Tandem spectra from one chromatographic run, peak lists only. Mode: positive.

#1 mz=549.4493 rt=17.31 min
549.449|100 148.083|15 148.077|12 148.072|10 148.093|10 148.088|9 148.099|7 148.067|6 148.103|6 161.922|4 537.525|4 220.228|4 261.209|4 255.833|4 525.872|3 236.278|3 230.798|3 148.061|3 98.973|3 177.926|3

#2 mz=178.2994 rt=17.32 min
134.096|100 148.079|49 148.084|46 148.074|30 149.120|29 148.069|24 148.094|23 148.089|23 148.100|16 148.064|14 154.050|13 163.135|13 148.114|13 148.059|12 79.056|12 148.045|12 148.054|11 106.987|10 54.040|10

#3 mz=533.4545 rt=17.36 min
148.079|100 177.965|27 148.103|27 256.709|26 184.171|24 468.495|24 135.882|23 443.715|22 521.004|21

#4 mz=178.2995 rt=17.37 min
134.096|100 149.120|34 121.088|20 163.136|17 90.051|13 140.112|13 69.984|11 66.939|11 139.891|11 170.898|11 57.982|10

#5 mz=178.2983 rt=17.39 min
134.096|100 149.120|48 148.079|47 148.084|42 148.073|32 148.090|29 148.095|24 148.068|22 148.063|18 148.100|15 135.104|14 148.058|14 163.136|13 111.978|12 117.882|11 154.846|11 170.170|11 153.124|10

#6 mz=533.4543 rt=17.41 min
533.454|100 255.731|3 111.120|2 85.947|2

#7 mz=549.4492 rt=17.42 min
549.449|100 399.914|4 99.881|4 423.113|4 247.782|4 107.063|4 109.913|4 84.015|4 81.923|4

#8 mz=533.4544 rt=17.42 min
148.079|100 148.069|55 174.161|25 148.049|23 491.943|22

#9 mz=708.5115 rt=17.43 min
663.457|100 495.269|45 327.080|33 551.331|32 607.394|23 383.142|16 439.206|13 708.513|10 360.780|7 464.277|7 122.992|7 470.079|7 238.094|6 543.949|6 177.087|6 376.142|6 326.759|6 304.324|6

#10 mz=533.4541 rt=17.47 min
533.454|100 346.140|2 444.206|2 107.973|2 395.246|2 194.872|2 491.858|2 77.919|2

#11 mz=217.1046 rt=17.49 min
217.105|100 148.079|21 148.116|5 56.907|5

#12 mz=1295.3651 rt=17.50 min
359.028|100 355.070|84 299.062|77 285.010|70 1141.208|65 952.592|62 371.102|61 683.160|54 841.424|53 421.876|52 524.202|51 926.717|49 665.000|47 136.857|42 148.103|39 173.967|37 126.108|30

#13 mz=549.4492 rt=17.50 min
549.449|100 148.083|16 148.077|15 148.094|11 148.088|8 148.067|8 148.072|8 148.099|7 148.104|6 148.061|5 345.157|4 301.811|4 301.220|4 201.207|4 148.046|4 326.944|4 180.049|4 189.840|4 206.068|4 148.041|4 112.998|4 209.025|3 75.067|3

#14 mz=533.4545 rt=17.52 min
533.454|100 142.987|3 345.859|3 418.033|3 87.923|3 366.776|3 355.270|3 126.112|3 450.797|3 80.023|3 368.009|3 326.745|2 316.672|2 390.692|2

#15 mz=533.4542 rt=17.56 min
533.454|100 90.050|3 200.852|3 389.286|3 386.865|3 79.111|3 178.904|3 325.771|3 474.814|3 110.137|2

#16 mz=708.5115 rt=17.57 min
663.457|100 495.269|93 327.080|90 607.395|56 551.331|51 383.142|26 439.205|17 708.514|16 622.448|16 116.882|14 609.529|14 471.724|14 257.833|13 416.949|13 95.017|12 100.080|11

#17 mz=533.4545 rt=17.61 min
533.454|100 167.183|4 202.156|4 327.749|4 272.292|4 475.876|4 131.034|4 161.092|4 101.858|3 206.130|3 167.954|3 99.896|3 85.061|3

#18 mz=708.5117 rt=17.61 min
495.269|100 663.457|94 327.080|65 551.332|63 383.143|50 607.395|42 439.204|13 287.978|13 314.363|12 673.551|12 160.875|12 114.870|11 400.949|11 172.219|11 708.515|11 303.326|10 593.171|10 151.162|9 375.917|9 285.109|9

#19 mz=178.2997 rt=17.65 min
134.096|100 149.120|54 163.135|26 121.089|23 74.026|14 67.091|13 57.071|13

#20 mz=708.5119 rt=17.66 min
663.457|100 607.395|28 327.080|27 495.269|24 551.332|18 708.514|12 383.143|11 439.205|8 221.215|5 532.178|4 201.197|4 589.292|4 120.978|3 364.673|3 267.133|3 121.872|3 92.099|3

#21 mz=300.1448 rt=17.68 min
300.145|100 106.065|27 148.083|18 148.077|15 148.072|13 148.088|11 148.094|9 148.067|9 93.057|7 148.104|6 148.099|6 76.018|5 96.054|5 147.943|5 80.039|5 171.013|5 93.929|5 148.061|4 148.110|4 148.141|4

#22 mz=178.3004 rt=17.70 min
134.096|100 149.120|51 121.089|30 163.136|26 104.883|14 78.920|13 65.072|12 60.900|12

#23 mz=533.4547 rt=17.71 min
533.454|100 148.081|19 148.075|14 148.086|14 148.092|12 148.070|9 148.064|7 148.097|6 316.951|5 148.059|5 181.896|5 282.272|5 116.076|5 418.314|5 145.134|4 248.905|4 135.954|4

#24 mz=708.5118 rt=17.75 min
663.457|100 495.269|53 551.332|42 607.394|41 327.080|20 383.143|20 708.513|13 246.955|7 213.881|7 648.002|7 657.677|6 274.810|6 290.883|6 137.925|6 193.016|5

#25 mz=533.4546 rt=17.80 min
533.454|100 99.960|5 284.928|5 190.111|5 212.231|5 155.091|5 105.950|5

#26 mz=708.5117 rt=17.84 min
663.457|100 495.269|79 551.331|52 607.395|42 327.080|34 708.514|15 383.143|13 439.205|13 558.612|7 382.889|7 381.412|7 613.567|6 376.387|6 626.983|6 239.797|6 139.079|6 146.870|6 394.474|6 208.894|6 90.091|6 186.926|6 416.669|5

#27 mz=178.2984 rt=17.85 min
134.096|100 149.120|37 121.089|23 163.135|20 93.057|16 168.842|14 123.974|13 146.849|13

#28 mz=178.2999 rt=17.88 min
134.096|100 149.120|33 67.957|12 129.929|12 119.960|11

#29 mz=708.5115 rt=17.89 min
663.457|100 495.269|62 551.332|41 607.395|31 327.080|20 439.206|12 708.516|11 383.142|10 413.501|5 653.221|5 353.697|5 437.984|5 311.773|5 451.182|5 328.295|5 389.977|4 247.264|4 383.881|4 700.325|4 81.884|4 125.008|4 132.987|4

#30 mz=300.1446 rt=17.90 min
300.145|100 148.078|16 148.083|16 106.065|16 148.088|11 148.072|11 148.067|9 148.093|8 148.098|8 93.057|7 148.062|6 223.950|5 148.104|5 124.925|5 69.981|5 148.113|4 291.968|4 60.060|4 212.840|4 214.009|4

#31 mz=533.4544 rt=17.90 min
533.454|100 342.193|7 394.001|6 76.026|6 204.990|6 303.077|6 485.481|6 204.860|6 147.157|6 290.343|5

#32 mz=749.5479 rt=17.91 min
749.548|100 148.079|31 148.085|26 148.074|21 148.090|21 148.095|18 148.068|15 343.729|12 438.463|10 468.368|9 260.988|9 218.128|9 148.063|9 213.219|8 194.148|8 489.486|8 225.784|8 151.841|7 194.849|7 157.194|7 148.053|7 148.125|7 133.165|7 148.058|7 120.039|6 110.124|6 100.025|6 120.043|6

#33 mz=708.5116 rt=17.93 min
663.457|100 495.269|64 551.332|36 327.080|35 607.394|21 383.142|15 708.513|12 407.287|8 309.926|7 460.328|7 215.203|7 663.489|7 439.204|7 316.356|6 620.306|6 135.917|6 192.198|6 202.782|5

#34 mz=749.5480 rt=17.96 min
749.548|100 148.078|12 148.084|10 148.073|8 148.089|7 148.094|6 148.068|5 362.324|4 210.826|4 689.989|3 148.057|3 263.920|3 328.662|3 148.100|3 148.104|3 148.141|2 107.001|2 95.897|2 96.995|2 97.129|2

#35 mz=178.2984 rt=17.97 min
134.096|100 148.078|39 148.083|37 149.120|34 148.088|25 148.073|22 148.068|22 148.092|20 148.098|17 163.136|16 148.063|14 68.955|13 148.058|11 90.114|10 137.162|10 160.055|10 148.116|9 120.052|9 95.876|9

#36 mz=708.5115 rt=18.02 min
663.457|100 327.080|54 495.269|48 607.394|37 551.332|28 383.143|21 439.206|17 708.513|11 440.183|5 140.143|5 244.113|5 642.390|5 282.342|5 290.196|5 504.787|5 447.937|5 306.769|4

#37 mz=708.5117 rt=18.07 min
663.454|100 607.392|44 495.267|43 327.079|30 551.329|30 383.142|17 708.511|11 439.204|10 663.497|5 456.228|3 306.376|3 700.472|3 182.123|3 472.480|3 118.844|2 154.874|2

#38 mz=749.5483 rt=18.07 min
148.083|100 148.077|95 148.093|60 148.088|58 148.067|56 148.072|50 148.098|35 148.104|34 510.726|33 148.062|32 241.973|31 478.665|28 375.237|28 329.902|28 220.777|27 325.333|26 218.277|24 105.920|16 101.856|15

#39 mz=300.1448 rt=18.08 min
300.145|100 148.080|28 106.065|24 148.092|15 148.103|8 93.057|8 196.214|6 95.940|6 281.281|6 234.932|6

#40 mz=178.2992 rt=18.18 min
134.096|100 149.120|30 121.088|20 163.135|9 167.892|9 110.044|9 128.875|9 174.155|9 160.104|9 166.987|9 102.897|8 76.925|8 159.179|8 53.990|8 80.093|8

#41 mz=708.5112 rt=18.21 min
663.457|100 495.269|71 551.332|53 607.394|47 327.080|24 439.206|17 383.143|15 708.515|10 607.427|3 456.527|2 419.864|2 119.160|2 477.309|2 326.927|2 181.074|2 251.795|2 89.110|2

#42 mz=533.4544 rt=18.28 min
533.454|100 148.079|29 148.085|23 148.074|19 148.090|18 148.095|16 148.069|14 148.063|9 148.100|9 87.969|8 389.082|7 148.116|7 296.233|7 344.715|7 334.179|6 197.941|6 223.085|6 467.318|6 96.932|6 421.152|6 148.110|6 85.906|6 83.978|5

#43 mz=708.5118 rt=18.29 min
663.454|100 495.266|85 551.329|71 607.392|45 327.079|36 383.141|26 439.203|24 708.511|14 326.176|4 214.225|3 192.140|3 125.851|3 226.861|3 193.948|3 83.878|3 343.918|3 253.184|3

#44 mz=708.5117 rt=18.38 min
663.454|100 495.266|71 551.329|53 607.392|41 327.079|28 383.141|17 439.204|16 708.511|11 608.534|4 551.359|3 166.151|3 548.200|3 645.941|3 160.945|3 121.011|3 133.048|3 301.265|3 313.123|3 219.851|3

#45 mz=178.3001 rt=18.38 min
134.096|100 149.120|49 121.089|30 163.135|21 92.965|14 62.914|13 55.987|11 54.936|11

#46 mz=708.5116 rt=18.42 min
663.454|100 495.266|45 551.329|39 607.391|36 327.079|23 383.141|14 439.204|11 708.511|11 559.423|4 507.069|4 312.101|3 581.915|3 113.153|3 226.096|3 605.041|3 328.935|3 513.199|3 136.843|2 147.840|2 198.990|2

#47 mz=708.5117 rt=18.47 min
663.457|100 495.268|68 551.331|44 607.395|32 327.080|21 383.143|15 439.206|14 708.515|11 575.064|3 620.928|2 325.769|2 347.798|2 328.665|2 641.161|2 637.133|2 325.354|2 689.161|2 180.832|2 87.087|2 509.154|2 134.082|2

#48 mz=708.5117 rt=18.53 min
663.457|100 495.269|50 551.331|40 607.395|34 327.080|27 383.143|16 708.515|12 439.206|12 663.414|3 627.793|3 667.632|3 394.763|3 344.752|3 299.113|3 672.750|2 105.139|2 307.333|2 414.913|2 82.962|2 116.944|2 630.957|2 546.879|2

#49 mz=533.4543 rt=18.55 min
533.454|100 416.273|10 101.063|9 96.864|9 136.084|9 101.946|9 225.827|9 375.055|9 93.087|8 97.984|8

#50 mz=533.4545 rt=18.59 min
533.454|100 100.042|5 465.164|5 105.120|5 331.036|5 396.207|4 86.001|4

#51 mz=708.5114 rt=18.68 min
663.457|100 495.269|76 551.332|56 607.395|37 327.080|33 383.143|22 439.205|16 148.081|7 708.513|6 451.086|5 409.136|5 404.156|5 148.846|4 317.946|4

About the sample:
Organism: Escherichia coli
Instrument: Orbitrap Fusion Lumos
Preparation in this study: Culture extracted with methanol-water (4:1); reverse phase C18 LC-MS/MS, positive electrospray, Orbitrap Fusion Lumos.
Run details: treatment: untreated; genotype: expressing Bifidobacterium bile salt hydrolase; method: C18 reverse phase, positive ESI, Orbitrap Fusion Lumos; extract: methanol-water (4:1); bile acid set: unconjugated (CD); strain: BL21(DE3); material: bacterial culture
Project: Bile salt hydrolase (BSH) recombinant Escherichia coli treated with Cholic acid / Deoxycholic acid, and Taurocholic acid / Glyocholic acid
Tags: Escherichia coli BL21 (DE3), Cholic Acid, Deoxycholic Acid, Taurochloric acid, Glyococholic acid, Bile salt hydrolase
